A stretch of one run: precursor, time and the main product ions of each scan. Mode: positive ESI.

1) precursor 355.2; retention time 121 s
355.2 <100> 178.2 <95> 251.2 <65> 323.2 <22> 164.2 <14> 136.2 <13> 126.2 <12> 249.2 <11> 134.2 <8> 166.2 <6> 148.2 <6> 176.2 <6> 182.2 <5> 160.2 <5>

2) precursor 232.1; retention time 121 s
232.1 <100> 198.2 <25> 126.2 <21> 140.2 <9> 145.1 <6> 174.2 <1> 70.2 <1>

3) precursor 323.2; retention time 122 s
210.1 <100> 251.2 <75> 178.2 <50> 323.2 <24> 232.1 <18> 116.1 <18> 164.2 <12> 136.2 <12> 126.2 <8>

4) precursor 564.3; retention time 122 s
355.2 <100> 251.2 <56> 323.2 <11> 178.2 <11> 564.3 <5>

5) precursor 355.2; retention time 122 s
355.2 <100> 178.2 <84> 251.2 <54> 323.2 <17> 164.2 <13> 136.2 <10> 126.2 <8> 249.2 <8> 134.2 <6> 166.2 <5> 176.2 <5> 148.2 <4> 182.2 <4> 160.2 <4>

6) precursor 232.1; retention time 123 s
232.1 <100> 198.2 <25> 126.2 <21> 140.2 <8> 145.1 <6> 124.1 <4> 97.1 <3>

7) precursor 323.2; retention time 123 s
210.1 <100> 251.2 <74> 178.2 <45> 323.2 <24> 116.1 <15> 164.2 <13> 136.2 <11> 134.2 <9>

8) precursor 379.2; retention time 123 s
138.2 <100> 242.2 <93> 210.2 <86> 379.2 <33> 275.2 <16> 154.1 <12> 192.2 <6> 96.2 <5>

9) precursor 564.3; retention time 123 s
355.2 <100> 251.2 <52> 178.2 <10> 323.2 <9> 564.3 <5>

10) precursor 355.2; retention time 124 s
355.2 <100> 178.2 <83> 251.2 <58> 323.2 <19> 164.2 <14> 136.2 <12> 126.2 <11> 249.2 <10> 166.2 <6> 176.2 <6> 134.2 <6> 148.2 <4> 182.2 <4> 160.2 <4>

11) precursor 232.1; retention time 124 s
232.1 <100> 126.2 <26> 198.2 <23> 140.2 <10> 145.1 <6> 97.1 <2>

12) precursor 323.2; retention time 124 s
210.1 <100> 251.2 <78> 178.2 <58> 323.2 <26> 116.1 <16> 136.2 <14> 232.1 <11> 164.2 <10> 134.2 <10> 126.2 <8>

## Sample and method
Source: Streptomyces sp.
Method: positive mode LC-MS/MS
Medium: SM10
Material: culture supernatant and cell pellet extract
Strain: SCSIO 001680 (strain 63)
Time: 12 days
Project: Streptomyces sp. SCSIO 001680 associated with nudibranch
